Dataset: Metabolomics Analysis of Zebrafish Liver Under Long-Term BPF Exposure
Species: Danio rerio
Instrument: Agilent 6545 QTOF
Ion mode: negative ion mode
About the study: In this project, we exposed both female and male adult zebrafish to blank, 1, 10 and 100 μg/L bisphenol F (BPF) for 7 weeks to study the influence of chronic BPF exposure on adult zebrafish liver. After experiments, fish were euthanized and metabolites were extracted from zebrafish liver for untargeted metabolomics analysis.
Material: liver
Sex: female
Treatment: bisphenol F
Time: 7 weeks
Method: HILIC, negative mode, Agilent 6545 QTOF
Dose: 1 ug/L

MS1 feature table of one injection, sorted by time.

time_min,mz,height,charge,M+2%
3.20,425.0,2.9e2,-,-
3.23,81.0,2.8e2,-,-
3.25,85.0,3.8e2,-,-
3.25,180.0,3.3e2,-,-
3.25,203.0,3.0e2,-,-
3.25,174.0,2.9e2,-,-
3.25,125.9,2.6e2,-,-
3.35,150.0,3.3e2,-,-
3.35,485.1,2.7e2,-,-
3.35,183.0,2.7e2,-,-
3.41,187.0,3.5e2,-,-
3.45,141.0,3.1e2,-,-
3.48,359.0,3.6e2,-,-
3.48,204.0,2.7e2,-,-
3.50,256.2,3.4e2,-,-
3.50,105.9,3.3e2,-,-
3.51,343.1,3.0e2,-,-
3.56,232.9,3.8e2,-,-
3.73,85.0,4.0e2,-,-
3.73,80.0,2.8e2,-,-
3.80,81.0,3.1e2,-,-
3.81,190.0,3.8e2,-,-
3.81,408.1,3.2e2,-,-
3.85,71.0,3.7e2,-,-
3.86,215.1,3.5e2,-,-
3.88,105.9,3.1e2,-,-
3.91,87.0,4.0e2,-,-
3.91,256.2,2.7e2,-,-
3.94,238.1,3.0e2,-,-
3.96,173.0,2.6e2,-,-
3.99,101.0,3.4e2,-,-
3.99,125.9,2.6e2,-,-
4.01,87.0,3.5e2,-,-
4.03,763.5,2.6e2,-,-
4.06,880.5,3.5e2,-,-
4.18,248.1,2.8e2,-,-
4.23,227.0,3.3e2,-,-
4.26,89.0,2.8e2,-,-
4.28,184.1,2.7e2,-,-
4.33,321.1,3.4e2,-,-
